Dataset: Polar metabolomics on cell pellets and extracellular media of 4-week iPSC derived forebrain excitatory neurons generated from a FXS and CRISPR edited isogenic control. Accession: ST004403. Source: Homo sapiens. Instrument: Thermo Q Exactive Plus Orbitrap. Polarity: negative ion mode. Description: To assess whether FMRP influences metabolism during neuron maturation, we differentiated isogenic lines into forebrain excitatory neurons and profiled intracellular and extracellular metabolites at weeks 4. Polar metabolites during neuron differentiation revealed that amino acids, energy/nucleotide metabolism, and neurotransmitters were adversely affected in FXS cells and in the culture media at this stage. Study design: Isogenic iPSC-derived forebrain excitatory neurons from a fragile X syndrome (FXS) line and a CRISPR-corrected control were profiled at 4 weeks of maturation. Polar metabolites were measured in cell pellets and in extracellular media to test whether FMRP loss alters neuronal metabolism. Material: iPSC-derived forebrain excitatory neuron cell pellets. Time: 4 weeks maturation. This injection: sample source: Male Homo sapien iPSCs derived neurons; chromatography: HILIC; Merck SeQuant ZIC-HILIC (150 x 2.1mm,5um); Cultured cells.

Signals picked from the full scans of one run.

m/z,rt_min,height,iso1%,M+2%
154.965,11.18,1.1e5,-,-
199.073,11.18,1.1e5,-,-
118.004,11.18,1.1e5,-,-
185.046,11.18,1.1e5,-,-
176.057,11.18,1.1e5,-,-
190.062,11.18,1.1e5,-,-
230.105,11.18,1.1e5,-,-
182.046,11.18,1.1e5,-,-
172.051,11.18,1.1e5,-,-
115.029,11.18,1.0e5,-,-
79.029,11.18,1.0e5,-,-
213.078,11.18,1.0e5,-,-
177.041,11.18,9.8e4,-,-
180.077,11.18,9.8e4,-,-
93.045,11.18,9.6e4,-,-
115.014,11.18,9.6e4,-,-
217.073,11.18,9.2e4,-,-
123.030,11.18,9.0e4,-,-
188.094,11.18,9.0e4,-,-
253.085,11.18,8.9e4,-,-
97.003,11.18,8.9e4,-,-
219.088,11.18,8.8e4,-,-
215.093,11.18,8.8e4,-,-
84.019,11.18,8.7e4,-,-
144.019,11.18,8.5e4,-,-
192.077,11.18,8.1e4,-,-
95.060,11.18,7.9e4,-,-
244.084,11.18,7.9e4,-,-
94.040,11.18,7.7e4,-,-
141.066,11.18,7.7e4,-,-
197.083,11.18,7.7e4,-,-
137.071,11.18,7.6e4,-,-
207.088,11.18,7.6e4,-,-
212.057,11.18,7.5e4,-,-
189.041,11.18,7.4e4,-,-
481.978,11.18,7.2e4,9,-
201.089,11.18,6.7e4,-,-
220.084,11.18,6.6e4,-,-
178.073,11.18,6.5e4,-,-
182.057,11.18,6.5e4,-,-
258.100,11.18,6.4e4,-,-
168.041,11.18,6.4e4,-,-
141.030,11.18,6.4e4,-,-
126.019,11.18,6.3e4,-,-
271.095,11.18,6.1e4,-,-
224.094,11.18,6.1e4,-,-
226.110,11.18,5.9e4,-,-
186.041,11.18,5.8e4,-,-
231.089,11.18,5.6e4,-,-
215.057,11.18,5.6e4,-,-
225.089,11.18,1.5e5,6,21
226.073,11.18,1.2e5,-,-
229.084,11.18,1.0e5,-,-
252.100,11.18,5.8e4,-,-
228.089,11.20,1.9e5,4,-
203.093,11.20,1.5e5,-,-
118.950,11.20,1.4e5,-,-
336.888,11.20,1.3e5,-,-
198.917,11.20,1.1e5,-,-
239.105,11.20,9.5e4,-,-
240.089,11.20,9.0e4,-,-
223.074,11.20,7.1e4,-,-
246.100,11.20,6.6e4,-,-
127.014,11.20,6.0e4,-,-
269.116,11.20,6.0e4,-,-
234.914,11.23,1.5e5,-,-
191.010,11.23,1.2e5,-,-
191.028,11.23,9.7e4,-,-
216.928,11.25,4.2e5,-,-
272.089,11.25,1.1e5,6,-
252.924,11.28,1.7e5,-,-
304.079,11.28,6.5e4,-,-
191.031,11.28,5.7e4,-,-
174.946,11.30,4.0e5,-,-
191.012,11.30,1.0e5,-,-
154.998,11.30,7.5e4,-,-
238.910,11.35,1.1e5,-,-
312.892,11.35,8.1e4,-,-
354.044,11.37,1.7e5,-,-
252.101,11.37,5.7e4,-,-
152.926,11.42,5.8e4,-,-
245.030,11.45,6.4e4,-,-
432.127,11.47,6.8e4,13,-
220.900,11.47,6.2e4,-,-
422.088,11.47,2.0e5,16,-
131.082,11.49,3.3e5,-,-
304.061,11.52,1.5e5,15,-
162.893,11.54,7.0e4,-,-
196.928,11.59,7.4e4,-,-
215.093,11.59,7.2e4,-,-
115.029,11.59,7.1e4,-,-
189.041,11.59,6.3e4,-,-
192.077,11.59,6.2e4,-,-
141.030,11.59,5.7e4,-,-
404.132,11.62,1.0e5,-,-
260.893,11.62,9.8e4,-,-
192.919,11.62,5.6e4,-,-
302.052,11.64,7.5e4,-,-
145.086,11.66,5.7e4,-,-
330.902,11.66,5.7e4,-,-
74.992,11.69,1.4e5,-,-
312.173,11.69,5.5e4,-,-
231.015,11.71,8.3e4,-,-
237.007,11.74,9.4e4,-,-
579.028,11.76,7.4e4,18,-
386.034,11.78,1.7e5,-,-
238.870,11.78,1.6e5,-,-
242.873,11.78,1.1e5,-,-
265.148,11.78,1.1e5,18,-
236.870,11.78,1.1e5,-,-
237.871,11.79,1.5e5,-,-
297.153,11.81,9.2e4,-,-
240.871,11.83,2.5e5,-,-
234.872,11.83,1.5e5,-,-
521.984,11.83,1.1e5,-,-
239.871,11.83,1.1e5,-,-
115.014,11.83,7.7e4,-,-
199.073,11.86,1.1e5,-,-
229.084,11.86,1.0e5,-,-
232.084,11.86,1.0e5,-,-
239.105,11.86,9.2e4,-,-
118.004,11.86,8.0e4,-,-
215.093,11.86,7.4e4,-,-
172.070,11.86,7.0e4,-,-
144.019,11.86,7.0e4,-,-
167.057,11.86,6.2e4,-,-
160.070,11.86,5.5e4,-,-
151.076,11.91,6.0e4,-,-
139.006,11.91,5.6e4,-,-
176.941,11.93,1.1e5,-,-
107.037,11.95,7.3e4,-,-
180.041,11.95,5.5e4,-,-
339.200,11.98,8.4e4,-,-
231.015,11.98,6.5e4,-,-
224.916,12.00,1.0e5,-,-
208.934,12.00,8.7e4,-,-
158.943,12.03,1.4e5,-,-
241.084,12.03,1.1e5,-,-
132.029,12.03,8.9e4,-,-
207.088,12.03,8.4e4,-,-
143.035,12.03,7.0e4,-,-
235.954,12.03,6.3e4,-,-
154.946,12.05,1.8e5,-,-
173.957,12.05,7.2e4,-,-
232.925,12.07,8.0e4,-,-
94.040,12.07,7.3e4,-,-
154.069,12.07,5.6e4,-,-
162.066,12.10,4.6e5,-,-
93.008,12.10,4.1e5,-,-
149.046,12.10,3.9e5,-,-
177.077,12.10,3.5e5,-,-
116.024,12.10,2.9e5,-,-
166.061,12.10,2.3e5,-,-
188.057,12.10,2.2e5,-,-
135.030,12.10,1.9e5,-,-
183.067,12.10,1.8e5,-,-
140.046,12.10,1.8e5,-,-
161.082,12.10,1.6e5,-,-
110.043,12.10,1.6e5,-,-
76.003,12.10,1.3e5,-,-
211.073,12.10,1.3e5,-,-
135.019,12.10,1.3e5,-,-
143.035,12.10,1.1e5,-,-
104.024,12.10,1.1e5,-,-
176.057,12.10,1.1e5,-,-
141.030,12.10,9.8e4,-,-
255.100,12.10,9.2e4,-,-
123.030,12.10,9.1e4,-,-
84.019,12.10,9.1e4,-,-
218.068,12.10,8.5e4,-,-
244.084,12.10,8.3e4,-,-
170.046,12.10,8.3e4,-,-
212.057,12.10,8.3e4,-,-
153.030,12.10,8.2e4,-,-
219.088,12.10,8.1e4,-,-
144.019,12.10,8.1e4,-,-
93.045,12.10,8.1e4,-,-
230.068,12.10,7.7e4,-,-
155.045,12.10,7.6e4,-,-
189.041,12.10,7.2e4,-,-
201.089,12.10,7.1e4,-,-
192.919,12.10,6.8e4,-,-
220.084,12.10,6.8e4,-,-
223.073,12.10,6.7e4,-,-
215.068,12.10,6.6e4,-,-
197.083,12.10,6.4e4,-,-
231.089,12.10,6.3e4,-,-
251.105,12.10,6.1e4,-,-
182.056,12.10,5.8e4,-,-
199.098,12.10,5.6e4,-,-
164.057,12.10,5.6e4,-,-
234.100,12.10,5.5e4,-,-
226.073,12.10,1.1e5,-,-
95.024,12.12,4.7e5,-,-
147.067,12.12,4.6e5,-,-
187.062,12.12,3.6e5,-,-
119.024,12.12,3.4e5,-,-
172.062,12.12,3.3e5,-,-
202.073,12.12,3.2e5,-,-
160.051,12.12,3.1e5,-,-
198.078,12.12,3.1e5,-,-
173.046,12.12,3.0e5,-,-
146.035,12.12,3.0e5,-,-
111.019,12.12,3.0e5,-,-
190.073,12.12,2.5e5,-,-
135.055,12.12,2.5e5,-,-
164.046,12.12,2.4e5,-,-
152.046,12.12,2.4e5,-,-
139.050,12.12,2.4e5,-,-
170.942,12.12,2.2e5,-,-
150.030,12.12,2.2e5,-,-
138.030,12.12,2.2e5,-,-
214.073,12.12,2.1e5,-,-
96.008,12.12,2.1e5,-,-
123.019,12.12,2.0e5,-,-
178.061,12.12,1.9e5,-,-
94.003,12.12,1.9e5,-,-
134.071,12.12,1.9e5,-,-
120.019,12.12,1.9e5,-,-
114.018,12.12,1.9e5,-,-
174.067,12.12,1.8e5,-,-
117.020,12.12,1.8e5,-,-
151.050,12.12,1.7e5,-,-
96.055,12.12,1.6e5,-,-
225.089,12.12,1.5e5,-,-
147.030,12.12,1.5e5,-,-
205.073,12.12,1.5e5,-,-
160.062,12.12,1.5e5,-,-
200.057,12.12,1.5e5,-,-
156.056,12.12,1.5e5,-,-
133.059,12.12,1.4e5,-,-
191.093,12.12,1.4e5,-,-
158.035,12.12,1.4e5,-,-
199.062,12.12,1.4e5,-,-
151.062,12.12,1.3e5,-,-
203.093,12.12,1.3e5,-,-
132.019,12.12,1.3e5,-,-
135.067,12.12,1.3e5,-,-
165.077,12.12,1.3e5,-,-
169.051,12.12,1.2e5,-,-
155.035,12.12,1.2e5,-,-
176.082,12.12,1.2e5,-,-
142.040,12.12,1.2e5,-,-
162.078,12.12,1.2e5,-,-
203.057,12.12,1.1e5,-,-
185.046,12.12,1.1e5,-,-
177.041,12.12,1.1e5,-,-
172.051,12.12,1.0e5,-,-
158.071,12.12,1.0e5,-,-
243.100,12.12,1.0e5,-,-
217.073,12.12,1.0e5,-,-
162.030,12.12,1.0e5,-,-
230.105,12.12,9.8e4,-,-
118.004,12.12,9.1e4,-,-
237.089,12.12,9.1e4,-,-
190.062,12.12,9.0e4,-,-
117.045,12.12,8.9e4,-,-
79.029,12.12,8.7e4,-,-
242.105,12.12,8.4e4,-,-
188.094,12.12,7.9e4,-,-
115.029,12.12,7.8e4,-,-
168.041,12.12,7.7e4,-,-
97.003,12.12,7.6e4,-,-
224.094,12.12,7.4e4,-,-
182.046,12.12,7.4e4,-,-
240.089,12.12,7.1e4,-,-
149.082,12.12,7.0e4,-,-
192.077,12.12,6.8e4,-,-
126.019,12.12,6.7e4,-,-
246.100,12.12,6.4e4,-,-
72.992,12.12,6.4e4,-,-
267.100,12.12,6.2e4,-,-
178.073,12.12,6.1e4,-,-
188.082,12.12,6.0e4,-,-
127.014,12.12,6.0e4,-,-
187.073,12.12,5.9e4,-,-
125.071,12.12,5.9e4,-,-
252.100,12.12,5.9e4,-,-
186.067,12.12,5.8e4,-,-
218.104,12.12,5.7e4,-,-
227.068,12.12,5.7e4,-,-
139.014,12.12,5.6e4,-,-
257.116,12.12,5.5e4,-,-
137.054,12.12,5.5e4,-,-
97.039,12.15,3.5e5,-,-
176.046,12.15,1.2e5,-,-
195.051,12.15,6.0e4,-,-
259.095,12.15,5.5e4,-,-
96.984,12.22,5.6e4,-,-
323.146,12.22,8.0e4,9,-
74.992,12.27,1.5e5,-,-
195.905,12.27,6.2e4,-,-
97.003,12.29,5.8e4,-,-
258.100,12.29,5.6e4,-,-
140.071,12.31,6.7e4,-,-
209.009,12.34,3.0e5,-,-
165.018,12.34,1.7e5,-,-
192.066,12.34,6.0e4,-,-
386.008,12.34,5.6e4,-,-
127.075,12.36,6.5e4,-,-
128.071,12.36,6.1e4,-,-
445.942,12.39,1.2e5,-,-
449.945,12.39,7.0e4,12,-
233.030,12.39,6.5e4,-,-
418.041,12.41,8.5e4,-,-
342.032,12.41,7.9e4,-,-
302.066,12.41,6.7e4,-,-
441.944,12.42,9.5e4,12,-
159.527,12.44,3.4e5,-,-
447.942,12.44,1.6e5,16,-
440.022,12.44,2.4e5,-,-
663.116,12.46,4.6e5,23,6
284.041,12.46,3.9e5,16,-
196.061,12.46,2.8e5,-,-
419.988,12.46,2.3e5,22,-
424.036,12.46,1.5e5,19,-
444.943,12.46,1.1e5,-,-
128.526,12.46,1.1e5,-,-
446.943,12.46,8.9e4,-,-
502.014,12.46,7.7e4,-,-
80.016,12.46,7.4e4,-,-
641.133,12.46,7.2e4,21,-
443.942,12.46,7.1e4,-,-
441.985,12.46,6.9e4,-,-
328.048,12.46,6.6e4,-,-
685.098,12.46,1.6e5,21,-
461.990,12.46,5.7e4,37,-
380.030,12.48,8.9e4,-,-
358.019,12.48,8.8e4,-,-
462.004,12.49,1.4e5,-,-
364.027,12.51,1.8e5,-,-
440.009,12.51,6.2e4,18,-
199.133,12.53,5.7e4,-,-
159.102,12.53,5.6e4,-,-
483.987,12.53,5.5e4,-,-
265.057,12.58,1.5e5,-,-
151.062,12.58,6.0e4,-,-
136.051,12.60,4.7e5,-,-
195.905,12.60,1.6e5,-,-
313.186,12.60,1.5e5,-,-
185.090,12.60,8.8e4,-,-
203.088,12.60,7.2e4,-,-
287.039,12.60,5.6e4,-,-
185.027,12.60,5.6e4,-,-
272.884,12.63,1.4e5,-,-
319.064,12.63,1.3e5,-,-
151.117,12.63,8.6e4,-,-
142.040,12.63,7.6e4,-,-
217.073,12.63,7.4e4,-,-
169.051,12.63,7.3e4,-,-
190.062,12.63,6.7e4,-,-
244.084,12.63,6.6e4,-,-
115.029,12.63,6.1e4,-,-
172.051,12.63,6.0e4,-,-
132.019,12.63,5.8e4,-,-
212.057,12.63,5.6e4,-,-
162.030,12.63,5.6e4,-,-
176.082,12.63,5.6e4,-,-
117.928,12.65,1.1e5,-,-
155.035,12.65,7.3e4,-,-
126.904,12.65,5.7e4,-,-
126.055,12.72,1.5e5,-,-
238.910,12.72,6.0e4,-,-
192.911,12.75,6.2e4,-,-
260.893,12.77,5.9e4,-,-
136.051,12.85,4.0e5,-,-
170.996,12.85,1.9e5,-,-
158.035,12.87,1.1e5,-,-
89.013,12.87,9.9e4,-,-
135.030,12.87,7.7e4,-,-
170.081,12.89,5.5e4,-,-
232.925,12.94,2.0e5,-,-
294.179,12.94,1.2e5,-,-
158.071,12.94,7.5e4,-,-
132.029,12.94,7.5e4,-,-
179.124,12.97,3.6e5,-,-
174.107,12.97,3.0e5,-,-
178.059,12.97,1.4e5,-,-
156.077,12.97,1.0e5,-,-
271.082,12.97,9.4e4,-,-
369.198,12.97,1.3e5,15,-
74.992,12.99,1.7e5,-,-
136.098,12.99,6.7e4,-,-
115.029,12.99,5.5e4,-,-
171.067,13.01,4.7e5,-,-
157.051,13.01,4.7e5,-,-
90.008,13.01,4.1e5,-,-
107.024,13.01,4.1e5,-,-
108.019,13.01,4.1e5,-,-
159.067,13.01,4.0e5,-,-
195.086,13.01,3.6e5,-,-
186.078,13.01,3.6e5,-,-
147.067,13.01,3.4e5,-,-
149.046,13.01,3.1e5,-,-
146.035,13.01,2.4e5,-,-
133.040,13.01,2.1e5,-,-
177.077,13.01,2.0e5,-,-
190.073,13.01,1.7e5,-,-
123.019,13.01,1.6e5,-,-
134.071,13.01,1.6e5,-,-
